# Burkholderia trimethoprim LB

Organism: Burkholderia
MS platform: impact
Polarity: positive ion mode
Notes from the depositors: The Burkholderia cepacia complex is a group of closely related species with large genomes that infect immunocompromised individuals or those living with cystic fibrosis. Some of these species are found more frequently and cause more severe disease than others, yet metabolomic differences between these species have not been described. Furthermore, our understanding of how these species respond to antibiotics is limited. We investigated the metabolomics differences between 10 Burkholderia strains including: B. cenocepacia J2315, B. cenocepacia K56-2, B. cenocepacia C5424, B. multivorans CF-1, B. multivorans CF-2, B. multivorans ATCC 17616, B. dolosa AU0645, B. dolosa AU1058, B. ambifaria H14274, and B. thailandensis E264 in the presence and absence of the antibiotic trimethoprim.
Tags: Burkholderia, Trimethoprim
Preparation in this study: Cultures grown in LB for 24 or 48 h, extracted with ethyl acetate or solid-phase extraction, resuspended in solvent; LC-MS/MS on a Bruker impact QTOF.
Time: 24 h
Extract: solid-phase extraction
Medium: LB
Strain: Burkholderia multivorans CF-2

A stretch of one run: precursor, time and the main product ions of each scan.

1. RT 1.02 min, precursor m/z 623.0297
* 70.0654: 22
* 393.9702: 39
* 415.9715: 25
* 477.9901: 48
* 540.0074: 63
* 558.0160: 27
* 621.3248: 46
* 623.0323: 100

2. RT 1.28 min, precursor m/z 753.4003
* 70.0644: 6
* 86.0597: 13
* 88.0758: 9
* 105.1023: 15
* 113.0709: 5
* 114.0545: 4
* 131.0815: 8
* 244.0914: 4
* 245.1610: 5
* 246.1070: 4
* 263.1715: 10
* 331.1226: 4
* 350.2020: 7
* 481.2236: 8
* 753.3971: 100

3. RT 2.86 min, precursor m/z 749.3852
* 247.1768: 7
* 334.2087: 7
* 360.1948: 4
* 465.2308: 7
* 737.4037: 100
* 738.4063: 38
* 739.4072: 9

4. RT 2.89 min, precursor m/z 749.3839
* 247.1771: 8
* 334.2095: 8
* 465.2324: 5
* 737.4037: 100
* 738.4073: 39
* 739.4094: 9

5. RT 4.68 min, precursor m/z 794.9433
* 155.0813: 12
* 229.1546: 100
* 230.1576: 13
* 302.1502: 9
* 376.2240: 7
* 530.2974: 63
* 531.3009: 18

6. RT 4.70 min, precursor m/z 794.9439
* 155.0817: 13
* 229.1548: 100
* 230.1581: 13
* 302.1503: 10
* 376.2237: 7
* 530.2978: 64
* 531.3007: 19

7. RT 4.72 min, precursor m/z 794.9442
* 155.0819: 13
* 229.1553: 100
* 230.1585: 13
* 302.1509: 9
* 376.2243: 8
* 530.2990: 66
* 531.3024: 22

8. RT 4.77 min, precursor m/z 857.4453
* 120.0823: 5
* 229.1554: 18
* 244.1304: 22
* 245.1304: 5
* 341.1833: 100
* 342.1866: 20
* 530.2982: 14
* 531.3035: 7
* 857.4435: 97

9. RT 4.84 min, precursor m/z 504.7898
* 70.0650: 23
* 101.0712: 5
* 197.1286: 5
* 213.0876: 9
* 226.1191: 15
* 230.1137: 100
* 231.1169: 11
* 325.1878: 4
* 339.2037: 6
* 468.2469: 5

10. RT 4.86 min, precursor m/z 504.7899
* 70.0649: 23
* 72.0805: 4
* 101.0710: 5
* 133.0609: 5
* 197.1288: 5
* 198.1245: 4
* 213.0872: 9
* 226.1189: 18
* 230.1136: 100
* 231.1167: 11
* 325.1877: 4
* 339.2033: 6
* 468.2465: 5

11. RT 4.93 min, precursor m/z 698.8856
* 70.0649: 22
* 133.0603: 5
* 155.0811: 4
* 183.1488: 10
* 211.1451: 6
* 213.0876: 8
* 217.1339: 4
* 226.1191: 7
* 226.1551: 4
* 229.1547: 8
* 230.1136: 79
* 231.1168: 9
* 244.1295: 4
* 245.1282: 5
* 297.1916: 3
* 337.2244: 9
* 365.2192: 6
* 391.1978: 5
* 396.2605: 3
* 698.8834: 100

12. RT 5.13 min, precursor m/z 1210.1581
* 594.3252: 5
* 1001.5074: 100
* 1002.5109: 57
* 1003.5127: 16
* 1004.5186: 4

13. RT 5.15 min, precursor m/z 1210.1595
* 594.3253: 5
* 1001.5083: 100
* 1002.5117: 59
* 1003.5145: 18

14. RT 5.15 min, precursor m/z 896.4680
* 229.1548: 14
* 230.1142: 4
* 233.1283: 5
* 261.1237: 8
* 286.1758: 5
* 337.2231: 7
* 365.2204: 9
* 383.2292: 48
* 384.2330: 9
* 408.1922: 5
* 530.2974: 6
* 594.3255: 13
* 790.4115: 100
* 791.4149: 45
* 792.4189: 12

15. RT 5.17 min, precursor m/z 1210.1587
* 594.3262: 6
* 1001.5075: 100
* 1002.5103: 60
* 1003.5134: 19
* 1004.5175: 4

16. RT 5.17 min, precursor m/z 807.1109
* 70.0649: 15
* 183.1500: 9
* 211.1443: 11
* 215.1395: 100
* 216.1424: 9
* 230.1141: 49
* 286.1763: 13
* 316.1875: 11
* 337.2262: 13
* 365.2198: 13
* 453.2465: 10
* 501.2591: 22
* 501.7607: 14
* 527.2828: 11
* 566.3298: 27
* 567.3328: 10
* 594.3282: 9
* 609.3966: 14
* 709.4056: 55
* 709.9066: 41
* 710.4079: 18
* 772.4034: 9

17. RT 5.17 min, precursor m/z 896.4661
* 229.1549: 14
* 230.1139: 6
* 233.1294: 5
* 261.1235: 8
* 286.1768: 6
* 337.2235: 5
* 365.2181: 11
* 383.2292: 45
* 384.2335: 10
* 408.1906: 5
* 428.2147: 4
* 530.2978: 6
* 594.3257: 11
* 595.3282: 5
* 790.4117: 100
* 791.4152: 47
* 792.4180: 12

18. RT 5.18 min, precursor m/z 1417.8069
* 790.4109: 1
* 852.4832: 2
* 853.4845: 1
* 1001.5079: 1
* 1417.8036: 100

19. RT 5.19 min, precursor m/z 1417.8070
* 790.4141: 1
* 852.4822: 2
* 853.4847: 1
* 1001.5079: 1
* 1002.5110: 1
* 1203.6696: 1
* 1417.8033: 100

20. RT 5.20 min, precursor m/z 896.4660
* 229.1546: 16
* 230.1134: 5
* 233.1284: 5
* 245.1265: 5
* 261.1235: 9
* 275.1959: 5
* 286.1773: 6
* 337.2227: 5
* 365.2180: 10
* 383.2287: 47
* 384.2322: 8
* 408.1913: 6
* 428.2144: 5
* 530.2985: 4
* 594.3237: 12
* 790.4125: 100
* 791.4152: 47
* 792.4178: 12

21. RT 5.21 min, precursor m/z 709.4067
* 70.0649: 12
* 101.0710: 5
* 215.1390: 100
* 216.1424: 11
* 230.1136: 5
* 316.1866: 11
* 332.1953: 6
* 340.1617: 8
* 391.2342: 4
* 453.2464: 16
* 538.3348: 6
* 566.3300: 39
* 567.3330: 12
* 602.3403: 4
* 700.3999: 4
* 700.9009: 4
* 709.4053: 23

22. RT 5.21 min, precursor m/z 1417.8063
* 566.3320: 1
* 790.4129: 1
* 791.4149: 1
* 852.4825: 2
* 853.4844: 1
* 1001.5117: 1
* 1417.8026: 100

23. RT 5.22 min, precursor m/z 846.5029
* 131.0814: 11
* 149.0924: 5
* 275.1967: 100
* 276.1995: 14
* 440.2516: 6

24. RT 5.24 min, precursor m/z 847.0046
* 131.0815: 12
* 149.0922: 5
* 275.1965: 100
* 276.2002: 15
* 440.2513: 8

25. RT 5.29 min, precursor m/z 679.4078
* 70.0650: 10
* 116.0707: 4
* 213.1232: 100
* 214.1265: 12
* 244.1293: 4
* 679.4020: 6

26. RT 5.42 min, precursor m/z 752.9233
* 70.0648: 12
* 169.1329: 9
* 197.1281: 20
* 211.1451: 6
* 215.1389: 44
* 216.1430: 6
* 226.1190: 7
* 229.1555: 12
* 263.1393: 21
* 296.1967: 34
* 316.1876: 5
* 340.1619: 10
* 360.1920: 100
* 361.1935: 9
* 367.2699: 7
* 395.2654: 10
* 453.2469: 7
* 552.3760: 11
* 653.3606: 22
* 654.3633: 10
* 751.3635: 8
* 752.9196: 32

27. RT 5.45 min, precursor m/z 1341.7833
* 383.2299: 9
* 790.4130: 100
* 791.4152: 45
* 792.4196: 11

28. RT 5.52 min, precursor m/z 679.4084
* 70.0651: 8
* 116.0704: 5
* 213.1235: 100
* 214.1269: 12
* 679.4061: 6

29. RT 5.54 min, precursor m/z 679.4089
* 70.0651: 7
* 116.0707: 5
* 213.1232: 100
* 214.1265: 12
* 679.4065: 6

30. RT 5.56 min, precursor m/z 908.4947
* 197.1285: 4
* 213.1242: 8
* 229.1549: 16
* 261.1254: 5
* 286.1772: 5
* 344.1809: 4
* 383.2304: 41
* 384.2340: 8
* 530.2986: 4
* 552.3763: 5
* 682.3950: 13
* 683.3948: 5
* 790.4133: 100
* 791.4169: 46
* 792.4195: 12

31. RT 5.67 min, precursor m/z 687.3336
* 70.0650: 21
* 86.0965: 4
* 167.0817: 8
* 185.0925: 4
* 189.0870: 5
* 212.1032: 17
* 217.0823: 21
* 229.1548: 100
* 230.1582: 13
* 288.1190: 11
* 309.1461: 6
* 343.1978: 4
* 440.2507: 26
* 441.2537: 6
* 534.2195: 9
* 619.2723: 4
* 678.8228: 5
* 687.3316: 42

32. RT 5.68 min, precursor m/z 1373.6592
* 229.1558: 1
* 440.2507: 12
* 441.2528: 2
* 553.3361: 2
* 916.4052: 1
* 917.4055: 1
* 934.4148: 10
* 935.4164: 4
* 936.4164: 1
* 1025.5609: 1
* 1145.5096: 1
* 1373.6571: 100

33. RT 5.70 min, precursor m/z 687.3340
* 70.0650: 23
* 86.0963: 4
* 167.0818: 7
* 183.1494: 4
* 185.0922: 4
* 189.0873: 5
* 212.1030: 17
* 217.0821: 20
* 229.1548: 100
* 230.1581: 12
* 288.1194: 11
* 309.1452: 6
* 343.1982: 4
* 440.2506: 29
* 441.2532: 7
* 534.2213: 9
* 619.2713: 5
* 678.8220: 5
* 687.3314: 41

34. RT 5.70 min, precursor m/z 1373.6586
* 212.1023: 1
* 229.1555: 1
* 440.2503: 13
* 441.2537: 3
* 553.3342: 2
* 916.4019: 1
* 934.4142: 10
* 935.4167: 4
* 936.4181: 1
* 1145.5103: 1
* 1373.6565: 100

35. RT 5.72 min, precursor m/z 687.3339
* 70.0650: 23
* 167.0819: 7
* 183.1492: 4
* 189.0871: 5
* 212.1033: 19
* 217.0824: 21
* 229.1546: 100
* 230.1580: 12
* 288.1196: 11
* 309.1454: 6
* 440.2505: 24
* 441.2543: 7
* 534.2200: 8
* 619.2716: 5
* 678.8215: 5
* 687.3311: 40

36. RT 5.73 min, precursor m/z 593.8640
* 70.0651: 17
* 147.0768: 18
* 211.1446: 4
* 226.1191: 12
* 227.1030: 5
* 244.1291: 100
* 245.1322: 13
* 325.1870: 10
* 438.2721: 4
* 593.8616: 15

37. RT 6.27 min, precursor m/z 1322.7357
* 298.1767: 2
* 397.2447: 7
* 455.2657: 3
* 468.3177: 2
* 496.3133: 16
* 497.3166: 4
* 583.3249: 8
* 584.3286: 3
* 593.3664: 3
* 827.4294: 36
* 828.4322: 15
* 829.4355: 3
* 926.4982: 3
* 950.5678: 2
* 1078.6278: 5
* 1079.6302: 3
* 1322.7345: 100

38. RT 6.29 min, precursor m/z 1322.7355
* 298.1770: 2
* 397.2455: 6
* 398.2478: 2
* 455.2659: 3
* 468.3186: 2
* 496.3136: 15
* 497.3170: 4
* 583.3243: 8
* 584.3269: 3
* 593.3649: 3
* 827.4299: 32
* 828.4333: 13
* 829.4341: 3
* 926.4979: 2
* 950.5720: 2
* 951.5726: 1
* 1078.6293: 6
* 1079.6338: 3
* 1322.7336: 100

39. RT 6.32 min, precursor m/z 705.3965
* 70.0650: 19
* 183.1485: 7
* 211.1445: 6
* 213.0858: 5
* 229.1543: 18
* 230.1132: 100
* 231.1161: 9
* 244.1294: 5
* 310.2126: 7
* 337.2239: 5
* 365.2186: 4
* 705.3925: 26

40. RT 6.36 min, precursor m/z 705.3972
* 70.0653: 21
* 183.1495: 8
* 197.1290: 4
* 211.1445: 6
* 213.0872: 5
* 229.1545: 15
* 230.1137: 100
* 231.1165: 12
* 310.2133: 7
* 337.2243: 5
* 705.3909: 24

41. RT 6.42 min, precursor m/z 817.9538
* 70.0650: 15
* 183.1500: 6
* 211.1456: 4
* 213.0865: 4
* 229.1553: 8
* 230.1138: 100
* 231.1170: 10
* 310.2121: 4
* 337.2229: 7
* 365.2195: 4
* 594.3278: 4
* 815.5114: 12
* 817.9511: 38

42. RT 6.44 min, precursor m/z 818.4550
* 70.0649: 16
* 183.1495: 7
* 211.1451: 6
* 213.0882: 4
* 229.1555: 8
* 230.1142: 100
* 231.1179: 9
* 244.1300: 9
* 245.1156: 5
* 337.2241: 7
* 365.2204: 5
* 594.3260: 4
* 815.5056: 8
* 816.5091: 6
* 818.4512: 43

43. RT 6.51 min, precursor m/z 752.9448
* 70.0650: 14
* 86.0964: 5
* 116.0705: 5
* 183.1499: 7
* 195.1126: 4
* 211.1447: 11
* 215.1395: 7
* 229.1543: 8
* 233.1281: 5
* 234.1332: 5
* 263.1384: 31
* 264.1419: 5
* 326.2090: 10
* 360.1921: 100
* 361.1943: 19
* 459.2589: 4
* 750.4279: 11
* 750.9319: 7
* 751.4347: 9
* 752.9423: 20

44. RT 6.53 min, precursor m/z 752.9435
* 70.0651: 10
* 183.1495: 4
* 211.1445: 7
* 229.1550: 4
* 263.1394: 29
* 264.1432: 5
* 326.2083: 5
* 360.1920: 100
* 361.1950: 22
* 750.4279: 5
* 751.4346: 6
* 752.9427: 19

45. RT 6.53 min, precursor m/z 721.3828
* 70.0649: 21
* 155.0805: 5
* 183.1492: 9
* 199.1079: 5
* 211.1441: 12
* 213.0879: 6
* 215.1392: 9
* 229.1551: 30
* 230.1135: 100
* 231.1166: 12
* 245.1269: 6
* 298.1768: 5
* 337.2239: 8
* 342.1825: 5
* 344.1831: 7
* 365.2202: 6
* 719.4136: 9
* 721.3774: 21

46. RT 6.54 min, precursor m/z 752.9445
* 70.0652: 8
* 211.1451: 7
* 263.1396: 30
* 264.1426: 5
* 360.1925: 100
* 361.1957: 20
* 752.9410: 14

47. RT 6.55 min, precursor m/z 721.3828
* 70.0650: 20
* 86.0968: 4
* 133.0610: 5
* 183.1492: 9
* 211.1448: 9
* 213.0873: 6
* 215.1382: 8
* 229.1546: 20
* 230.1141: 100
* 231.1180: 8
* 245.1164: 4
* 298.1767: 4
* 337.2259: 6
* 342.1837: 5
* 344.1836: 5
* 365.2182: 5
* 718.9239: 5
* 721.3818: 20

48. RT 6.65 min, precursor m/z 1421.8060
* 298.1756: 1
* 397.2440: 2
* 455.2653: 2
* 468.3189: 1
* 472.2433: 1
* 496.3137: 8
* 497.3170: 2
* 583.3237: 4
* 584.3251: 1
* 593.3666: 2
* 926.4968: 18
* 927.4999: 9
* 928.5036: 3
* 950.5678: 2
* 951.5720: 1
* 1025.5681: 1
* 1078.6276: 5
* 1079.6313: 3
* 1080.6359: 1
* 1421.8024: 100

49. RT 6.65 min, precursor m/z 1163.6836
* 211.1440: 3
* 244.1292: 36
* 245.1310: 5
* 302.1492: 3
* 310.2127: 8
* 387.2380: 3
* 399.2052: 3
* 415.2353: 2
* 423.2984: 6
* 440.2509: 21
* 441.2542: 5
* 512.2891: 4
* 553.3367: 6
* 554.3355: 3
* 583.3595: 3
* 611.3555: 7
* 696.4432: 4
* 724.4387: 14
* 725.4429: 5
* 920.5602: 8
* 921.5616: 4
* 1163.6801: 100

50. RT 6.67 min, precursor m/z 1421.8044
* 397.2438: 2
* 428.2126: 1
* 455.2665: 1
* 468.3173: 1
* 472.2403: 1
* 496.3130: 8
* 497.3167: 2
* 583.3250: 4
* 584.3257: 1
* 593.3651: 2
* 926.4972: 20
* 927.4997: 10
* 928.5026: 3
* 950.5687: 2
* 951.5710: 1
* 1025.5646: 2
* 1078.6257: 5
* 1079.6304: 3
* 1421.8026: 100

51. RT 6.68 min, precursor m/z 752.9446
* 70.0650: 5
* 263.1390: 27
* 264.1427: 4
* 360.1917: 100
* 361.1951: 22
* 752.9403: 11

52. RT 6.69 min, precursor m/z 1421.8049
* 397.2440: 2
* 455.2661: 1
* 472.2420: 1
* 496.3123: 9
* 497.3155: 2
* 583.3239: 4
* 584.3275: 1
* 593.3674: 2
* 926.4958: 19
* 927.4990: 10
* 928.5005: 3
* 950.5671: 2
* 951.5704: 1
* 1025.5643: 1
* 1078.6266: 5
* 1079.6285: 3
* 1080.6331: 1
* 1421.8008: 100

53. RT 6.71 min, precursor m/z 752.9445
* 70.0653: 5
* 263.1394: 28
* 264.1430: 4
* 360.1922: 100
* 361.1954: 22
* 752.9417: 12

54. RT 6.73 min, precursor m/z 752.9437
* 70.0650: 5
* 263.1390: 27
* 264.1425: 4
* 360.1918: 100
* 361.1952: 21
* 752.9409: 11

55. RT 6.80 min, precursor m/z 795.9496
* 70.0649: 14
* 101.0711: 5
* 155.0819: 7
* 183.1501: 6
* 211.1446: 6
* 215.1389: 100
* 216.1427: 12
* 229.1548: 7
* 230.1127: 8
* 245.1138: 17
* 302.1486: 7
* 316.1873: 12
* 325.1868: 5
* 739.4124: 14
* 740.4150: 5
* 787.4410: 5
* 795.9452: 62

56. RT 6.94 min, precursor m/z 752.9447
* 70.0651: 6
* 263.1395: 30
* 264.1421: 4
* 360.1923: 100
* 361.1954: 22
* 752.9412: 13

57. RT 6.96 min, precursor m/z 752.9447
* 70.0653: 7
* 263.1393: 34
* 264.1426: 5
* 360.1923: 100
* 361.1954: 22
* 752.9420: 14

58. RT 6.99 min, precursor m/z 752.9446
* 70.0653: 7
* 72.0807: 5
* 211.1446: 4
* 263.1394: 33
* 264.1429: 5
* 360.1923: 100
* 361.1946: 21
* 752.9413: 14

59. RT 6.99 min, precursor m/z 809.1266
* 70.0651: 16
* 101.0706: 4
* 197.1287: 6
* 211.1440: 5
* 215.1394: 13
* 230.1137: 54
* 231.1163: 7
* 245.1133: 100
* 246.1174: 11
* 342.1815: 7
* 360.1920: 6
* 455.2663: 6
* 566.3297: 9
* 583.3247: 12
* 611.3522: 6
* 799.4673: 7
* 799.9675: 5
* 806.4266: 9
* 806.9310: 10
* 807.4371: 13
* 807.4896: 7
* 809.1217: 50

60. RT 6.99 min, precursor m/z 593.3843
* 70.0652: 17
* 147.0766: 18
* 183.1494: 10
* 211.1444: 19
* 227.1029: 4
* 229.1549: 16
* 244.1292: 100
* 245.1321: 12
* 310.2124: 9
* 439.2925: 5
* 593.3831: 14

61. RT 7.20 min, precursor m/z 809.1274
* 70.0650: 14
* 86.0960: 5
* 101.0710: 5
* 197.1285: 7
* 211.1446: 6
* 215.1390: 21
* 229.1554: 9
* 230.1136: 15
* 245.1137: 100
* 246.1178: 12
* 342.1840: 7
* 455.2676: 6
* 472.2949: 4
* 566.3298: 7
* 583.3237: 12
* 584.3275: 4
* 799.4686: 7
* 799.9654: 5
* 806.9828: 8
* 807.4830: 12
* 809.1219: 50

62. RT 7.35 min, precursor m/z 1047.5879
* 70.0650: 2
* 183.1494: 5
* 211.1441: 8
* 227.1030: 5
* 245.1129: 2
* 344.1821: 39
* 345.1856: 7
* 472.2407: 2
* 583.3262: 3
* 751.4317: 2
* 990.5395: 4
* 991.0428: 5
* 991.5438: 3
* 1036.0940: 16
* 1036.5956: 23
* 1037.0977: 16
* 1037.5979: 8
* 1038.0929: 3
* 1047.5868: 100

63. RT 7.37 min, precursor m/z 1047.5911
* 183.1490: 4
* 211.1441: 8
* 227.1023: 4
* 245.1136: 2
* 344.1815: 34
* 345.1847: 6
* 583.3254: 2
* 926.4976: 3
* 990.5427: 5
* 991.0431: 4
* 1036.0931: 13
* 1036.5947: 23
* 1037.0969: 16
* 1037.5959: 7
* 1038.0999: 3
* 1047.5852: 100
